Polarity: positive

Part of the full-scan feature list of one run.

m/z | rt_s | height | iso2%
229.139 | 209 | 4.7e3 | -
304.248 | 209 | 1.0e4 | -
156.041 | 209 | 8.5e3 | -
279.092 | 209 | 7.5e3 | -
723.802 | 209 | 4.4e3 | -
577.368 | 210 | 1.7e4 | -
579.844 | 210 | 7.9e3 | -
331.209 | 210 | 1.0e4 | -
236.999 | 210 | 5.3e3 | -
98.985 | 211 | 5.2e3 | -
126.991 | 211 | 4.7e3 | -
298.045 | 211 | 5.1e4 | -
362.890 | 211 | 3.3e4 | -
198.941 | 211 | 1.7e4 | -
318.880 | 211 | 1.2e4 | -
316.051 | 211 | 1.1e4 | -
231.909 | 211 | 1.0e4 | -
273.955 | 211 | 9.6e3 | -
81.521 | 211 | 1.5e4 | -
272.936 | 211 | 9.3e3 | -
239.966 | 211 | 9.2e3 | -
599.379 | 212 | 1.6e4 | -
601.857 | 212 | 6.7e3 | -
171.149 | 212 | 1.4e4 | -
760.588 | 213 | 7.0e3 | -
712.045 | 213 | 9.3e3 | -
621.889 | 213 | 8.4e3 | -
257.975 | 213 | 4.5e3 | -
621.394 | 213 | 1.5e4 | -
623.870 | 213 | 7.1e3 | -
712.054 | 214 | 8.3e3 | -
678.773 | 214 | 5.5e3 | -
678.572 | 214 | 5.5e3 | -
648.766 | 214 | 8.2e3 | -
215.093 | 214 | 5.1e3 | -
643.405 | 214 | 1.2e4 | -
645.885 | 214 | 5.9e3 | -
695.882 | 216 | 1.7e4 | -
665.421 | 216 | 1.2e4 | -
476.909 | 216 | 1.1e4 | -
714.854 | 216 | 8.1e3 | -
706.873 | 216 | 7.1e3 | -
613.341 | 216 | 6.0e3 | -
667.896 | 216 | 5.9e3 | -
236.168 | 216 | 6.8e3 | -
149.061 | 217 | 1.4e4 | -
295.048 | 217 | 4.9e3 | -
149.058 | 217 | 1.3e4 | -
687.432 | 217 | 1.1e4 | -
118.066 | 217 | 9.6e3 | -
199.131 | 217 | 6.7e3 | -
464.302 | 217 | 5.7e3 | -
217.104 | 217 | 5.3e3 | -
689.910 | 217 | 5.3e3 | -
465.952 | 217 | 5.2e3 | -
646.574 | 218 | 8.0e3 | -
312.152 | 218 | 4.7e3 | -
480.625 | 218 | 6.4e3 | -
646.325 | 218 | 5.6e3 | -
90.527 | 218 | 4.4e3 | -
709.445 | 219 | 1.0e4 | -
478.976 | 219 | 9.0e3 | -
711.925 | 219 | 4.9e3 | -
199.188 | 219 | 4.6e3 | -
768.422 | 219 | 8.9e3 | -
922.109 | 219 | 6.8e3 | -
921.905 | 219 | 6.7e3 | -
768.253 | 219 | 5.7e3 | -
234.206 | 219 | 5.2e3 | -
921.700 | 219 | 5.0e3 | -
922.307 | 219 | 4.7e3 | -
493.650 | 219 | 1.0e4 | -
703.574 | 219 | 9.0e3 | -
371.265 | 219 | 6.7e3 | -
197.173 | 220 | 1.1e4 | -
731.457 | 220 | 9.8e3 | -
495.303 | 220 | 8.4e3 | -
257.979 | 220 | 4.7e3 | -
487.975 | 220 | 4.4e3 | -
198.185 | 220 | 3.5e4 | -
737.405 | 221 | 1.4e4 | -
884.679 | 221 | 1.3e4 | -
737.235 | 221 | 1.1e4 | -
508.325 | 221 | 1.1e4 | -
884.880 | 221 | 1.1e4 | -
884.480 | 221 | 1.0e4 | -
509.977 | 221 | 9.4e3 | -
753.473 | 221 | 8.8e3 | -
737.736 | 221 | 7.8e3 | -
885.082 | 221 | 7.1e3 | -
236.999 | 221 | 5.6e3 | -
523.000 | 222 | 1.2e4 | -
524.988 | 222 | 7.3e3 | -
775.483 | 222 | 7.1e3 | -
537.680 | 223 | 1.3e4 | -
539.326 | 223 | 1.1e4 | -
797.995 | 223 | 5.5e3 | -
130.967 | 224 | 2.1e4 | -
552.354 | 224 | 1.4e4 | -
820.008 | 224 | 5.6e3 | -
554.003 | 224 | 1.1e4 | -
567.028 | 225 | 1.7e4 | -
337.228 | 225 | 8.9e3 | -
891.040 | 225 | 6.9e3 | -
891.237 | 225 | 6.6e3 | -
742.703 | 225 | 6.1e3 | -
841.519 | 225 | 5.9e3 | -
742.535 | 225 | 5.3e3 | -
890.838 | 225 | 4.8e3 | -
568.679 | 225 | 1.2e4 | -
279.092 | 225 | 8.5e3 | -
82.014 | 225 | 5.9e3 | -
142.976 | 225 | 3.2e4 | -
326.085 | 225 | 1.6e4 | 33
583.352 | 226 | 1.1e4 | -
863.530 | 226 | 6.1e3 | -
913.889 | 226 | 2.5e4 | -
581.702 | 226 | 1.5e4 | -
853.261 | 226 | 4.5e3 | -
761.913 | 226 | 4.0e4 | -
914.096 | 226 | 3.6e4 | -
914.297 | 226 | 3.3e4 | -
761.743 | 226 | 3.0e4 | -
913.896 | 226 | 2.6e4 | -
762.252 | 226 | 2.5e4 | -
914.495 | 226 | 2.0e4 | -
761.584 | 226 | 1.6e4 | -
914.694 | 226 | 1.1e4 | -
913.690 | 226 | 1.1e4 | -
921.682 | 226 | 6.7e3 | -
768.070 | 226 | 6.5e3 | -
921.880 | 226 | 6.1e3 | -
922.084 | 226 | 4.7e3 | -
921.481 | 226 | 4.5e3 | -
853.662 | 226 | 4.3e3 | -
596.378 | 227 | 1.7e4 | -
762.410 | 227 | 1.3e4 | -
598.029 | 227 | 1.0e4 | -
885.546 | 227 | 5.7e3 | -
398.761 | 227 | 5.1e3 | -
158.961 | 227 | 7.7e3 | -
61.008 | 227 | 5.3e3 | -
385.147 | 227 | 1.4e4 | -
611.056 | 228 | 1.6e4 | -
612.707 | 228 | 1.1e4 | -
907.561 | 228 | 5.2e3 | -
625.729 | 229 | 1.3e4 | -
627.378 | 229 | 8.9e3 | -
272.936 | 229 | 8.5e3 | -
929.575 | 229 | 4.6e3 | -
204.173 | 229 | 6.0e3 | -
640.405 | 229 | 1.2e4 | -
844.251 | 229 | 8.6e3 | -
642.054 | 229 | 7.8e3 | -
844.051 | 229 | 7.4e3 | -
951.589 | 229 | 4.6e3 | -
478.327 | 229 | 4.6e3 | -
486.303 | 229 | 4.4e3 | -
732.552 | 230 | 7.9e3 | -
844.451 | 230 | 7.6e3 | -
844.654 | 230 | 5.0e3 | -
486.051 | 230 | 4.9e3 | -
676.799 | 230 | 4.9e3 | -
315.176 | 230 | 4.5e3 | -
655.081 | 230 | 9.9e3 | -
656.730 | 230 | 8.5e3 | -
496.070 | 230 | 5.8e3 | -
497.056 | 230 | 5.6e3 | -
497.306 | 230 | 5.4e3 | -
495.819 | 230 | 5.2e3 | -
671.409 | 231 | 8.0e3 | -
239.966 | 231 | 7.8e3 | -
507.074 | 231 | 5.9e3 | -
506.826 | 231 | 5.7e3 | -
669.759 | 231 | 1.0e4 | -
508.316 | 231 | 6.7e3 | -
508.062 | 231 | 6.3e3 | -
758.567 | 231 | 1.3e4 | -
684.429 | 232 | 9.2e3 | -
519.318 | 232 | 8.7e3 | -
519.069 | 232 | 8.5e3 | -
518.081 | 232 | 8.1e3 | -
517.834 | 232 | 7.4e3 | -
686.082 | 232 | 5.9e3 | -
528.838 | 232 | 8.7e3 | -
699.105 | 232 | 8.6e3 | -
700.763 | 232 | 6.2e3 | -
124.087 | 232 | 6.1e3 | -
531.315 | 232 | 4.5e3 | -
530.074 | 233 | 8.9e3 | -
540.098 | 233 | 1.0e4 | -
541.086 | 233 | 9.2e3 | -
542.326 | 233 | 5.6e3 | -
715.433 | 233 | 5.3e3 | -
541.333 | 233 | 1.1e4 | -
713.780 | 233 | 9.8e3 | -
539.845 | 233 | 9.5e3 | -
784.580 | 234 | 6.2e3 | -
552.089 | 234 | 1.2e4 | -
551.105 | 234 | 1.2e4 | -
552.340 | 234 | 1.1e4 | -
550.853 | 234 | 1.1e4 | -
728.454 | 234 | 7.5e3 | -
730.108 | 234 | 5.4e3 | -
399.769 | 234 | 7.4e3 | -
562.109 | 235 | 1.5e4 | -
563.346 | 235 | 1.4e4 | -
561.858 | 235 | 1.3e4 | -
563.099 | 235 | 1.2e4 | -
743.131 | 235 | 8.5e3 | -
759.575 | 235 | 5.9e3 | -
744.785 | 235 | 5.7e3 | -
557.855 | 235 | 5.1e3 | -
279.096 | 235 | 7.5e3 | -
573.116 | 235 | 1.8e4 | -
574.353 | 235 | 1.6e4 | -
574.105 | 235 | 1.5e4 | -
572.866 | 235 | 1.5e4 | -
407.137 | 235 | 1.0e4 | -
757.808 | 235 | 8.3e3 | -
272.936 | 235 | 8.1e3 | -
759.795 | 235 | 7.6e3 | -
575.345 | 235 | 7.1e3 | -
568.863 | 235 | 5.2e3 | -
574.852 | 235 | 4.3e3 | -
585.360 | 236 | 2.1e4 | -
584.123 | 236 | 1.9e4 | -
585.112 | 236 | 1.7e4 | -
583.872 | 236 | 1.7e4 | -
772.482 | 236 | 8.4e3 | -
584.624 | 236 | 6.0e3 | -
579.866 | 236 | 5.7e3 | -
585.863 | 236 | 5.5e3 | -
586.604 | 236 | 8.2e3 | -
774.466 | 236 | 6.4e3 | -
579.617 | 236 | 4.5e3 | -
595.129 | 236 | 2.5e4 | -
596.367 | 236 | 2.2e4 | -
594.878 | 236 | 1.9e4 | -
596.117 | 236 | 1.7e4 | -
787.153 | 236 | 1.0e4 | -
597.358 | 236 | 8.4e3 | -
595.631 | 236 | 7.4e3 | -
596.869 | 236 | 6.6e3 | -
788.811 | 236 | 5.1e3 | -
597.610 | 237 | 1.0e4 | -
606.138 | 237 | 2.7e4 | -
607.371 | 237 | 2.6e4 | -
607.122 | 237 | 2.3e4 | -
760.582 | 237 | 2.3e4 | -
605.885 | 237 | 2.1e4 | -
608.366 | 237 | 1.1e4 | -
801.832 | 237 | 9.0e3 | -
606.637 | 237 | 8.5e3 | -
607.875 | 237 | 8.0e3 | -
803.484 | 237 | 7.6e3 | -
601.876 | 237 | 7.4e3 | -
602.128 | 237 | 5.0e3 | -
602.863 | 237 | 4.6e3 | -
608.622 | 237 | 1.2e4 | -
804.161 | 237 | 4.7e3 | -
617.142 | 238 | 3.9e4 | -
618.383 | 238 | 3.0e4 | -
616.893 | 238 | 2.7e4 | -
618.129 | 238 | 2.6e4 | -
617.644 | 238 | 1.1e4 | -
816.508 | 238 | 1.0e4 | -
618.882 | 238 | 9.6e3 | -
619.872 | 238 | 8.6e3 | -
818.497 | 238 | 8.0e3 | -
612.884 | 238 | 8.0e3 | -
498.312 | 238 | 7.4e3 | -
279.092 | 238 | 7.2e3 | -
612.636 | 238 | 6.6e3 | -
498.107 | 238 | 6.4e3 | -
499.303 | 238 | 5.6e3 | -
614.121 | 238 | 4.8e3 | -
499.100 | 238 | 4.6e3 | -
498.513 | 238 | 4.4e3 | -
624.145 | 238 | 8.5e3 | -
832.840 | 238 | 7.9e3 | -
625.127 | 238 | 5.3e3 | -
506.327 | 238 | 5.1e3 | -
237.002 | 238 | 4.5e3 | -
628.150 | 238 | 4.2e4 | -
629.387 | 238 | 3.4e4 | -
627.898 | 238 | 3.2e4 | -
629.135 | 238 | 2.7e4 | -
630.633 | 238 | 1.6e4 | -
628.649 | 238 | 1.3e4 | -
630.380 | 238 | 1.3e4 | -
831.183 | 238 | 1.2e4 | -
507.118 | 238 | 1.2e4 | -
506.915 | 238 | 1.1e4 | -
623.890 | 238 | 1.0e4 | -
508.111 | 238 | 9.0e3 | -
507.908 | 238 | 8.8e3 | -
507.317 | 238 | 7.8e3 | -
506.126 | 238 | 6.6e3 | -
508.310 | 238 | 5.7e3 | -
503.508 | 238 | 5.6e3 | -
505.926 | 238 | 5.2e3 | -
502.721 | 238 | 4.8e3 | -
503.913 | 238 | 4.4e3 | -
514.934 | 239 | 1.4e4 | -
847.516 | 239 | 1.1e4 | -
515.132 | 239 | 8.1e3 | -
642.139 | 239 | 5.5e3 | -
509.104 | 239 | 4.3e3 | -
639.157 | 239 | 4.9e4 | -
640.394 | 239 | 4.3e4 | -
638.904 | 239 | 3.5e4 | -
640.142 | 239 | 3.2e4 | -
641.638 | 239 | 2.0e4 | -
515.922 | 239 | 2.0e4 | -
845.857 | 239 | 1.7e4 | -
515.717 | 239 | 1.6e4 | -
639.657 | 239 | 1.6e4 | -
516.916 | 239 | 1.4e4 | -
640.896 | 239 | 1.3e4 | -
516.713 | 239 | 1.3e4 | -
516.124 | 239 | 1.2e4 | -
634.899 | 239 | 1.2e4 | -
514.730 | 239 | 8.9e3 | -
512.515 | 239 | 8.9e3 | -
512.321 | 239 | 7.5e3 | -
635.149 | 239 | 7.0e3 | -
512.719 | 239 | 6.2e3 | -
647.394 | 239 | 5.9e3 | -
516.321 | 239 | 5.3e3 | -
642.620 | 239 | 4.9e3 | -
642.867 | 239 | 4.8e3 | -
636.138 | 239 | 4.8e3 | -
810.593 | 239 | 4.7e3 | -
511.728 | 239 | 4.6e3 | -
655.633 | 239 | 4.3e3 | -
651.403 | 239 | 5.1e4 | -
649.911 | 239 | 4.5e4 | -
651.151 | 239 | 4.3e4 | -
524.725 | 239 | 3.7e4 | -
524.527 | 239 | 2.9e4 | -
525.718 | 239 | 2.4e4 | -
523.740 | 239 | 2.3e4 | -
650.664 | 239 | 1.9e4 | -
525.520 | 239 | 1.8e4 | -
651.902 | 239 | 1.7e4 | -
645.905 | 239 | 1.5e4 | -
641.390 | 239 | 1.3e4 | -
521.320 | 239 | 1.3e4 | -
520.331 | 239 | 1.2e4 | -
525.127 | 239 | 1.1e4 | -
782.564 | 239 | 8.1e3 | -
520.131 | 239 | 7.8e3 | -
511.526 | 239 | 7.6e3 | -
647.142 | 239 | 6.8e3 | -
524.140 | 239 | 6.5e3 | -
653.146 | 239 | 5.5e3 | -
634.643 | 239 | 5.4e3 | -
525.300 | 239 | 5.0e3 | -
652.645 | 240 | 2.7e4 | -
524.930 | 240 | 2.2e4 | -
652.395 | 240 | 1.9e4 | -
860.535 | 240 | 1.8e4 | -
523.534 | 240 | 1.6e4 | -
862.183 | 240 | 1.5e4 | -
521.523 | 240 | 9.1e3 | -
645.651 | 240 | 8.9e3 | -
520.533 | 240 | 8.2e3 | -
534.926 | 240 | 7.8e3 | -
653.880 | 240 | 7.0e3 | -
658.400 | 240 | 6.9e3 | -
784.586 | 240 | 6.8e3 | -
637.390 | 240 | 5.3e3 | -
864.176 | 240 | 5.2e3 | -
529.704 | 240 | 4.3e3 | -
660.917 | 240 | 5.3e4 | -
533.535 | 240 | 5.0e4 | -
662.153 | 240 | 4.7e4 | -
533.333 | 240 | 4.0e4 | -
532.543 | 240 | 3.9e4 | -
533.733 | 240 | 3.7e4 | -
534.527 | 240 | 3.0e4 | -
661.670 | 240 | 2.9e4 | -
532.342 | 240 | 2.7e4 | -
532.741 | 240 | 2.4e4 | -
534.325 | 240 | 2.4e4 | -
662.911 | 240 | 2.3e4 | -
875.211 | 240 | 2.3e4 | -
663.901 | 240 | 2.2e4 | -
534.726 | 240 | 2.2e4 | -
656.912 | 240 | 1.8e4 | -
876.859 | 240 | 1.8e4 | -
530.127 | 240 | 1.7e4 | -
656.658 | 240 | 1.3e4 | -
530.326 | 240 | 1.2e4 | -
528.932 | 240 | 1.1e4 | -
529.338 | 240 | 1.0e4 | -
531.120 | 240 | 8.6e3 | -
648.395 | 240 | 7.3e3 | -
534.105 | 240 | 6.6e3 | -
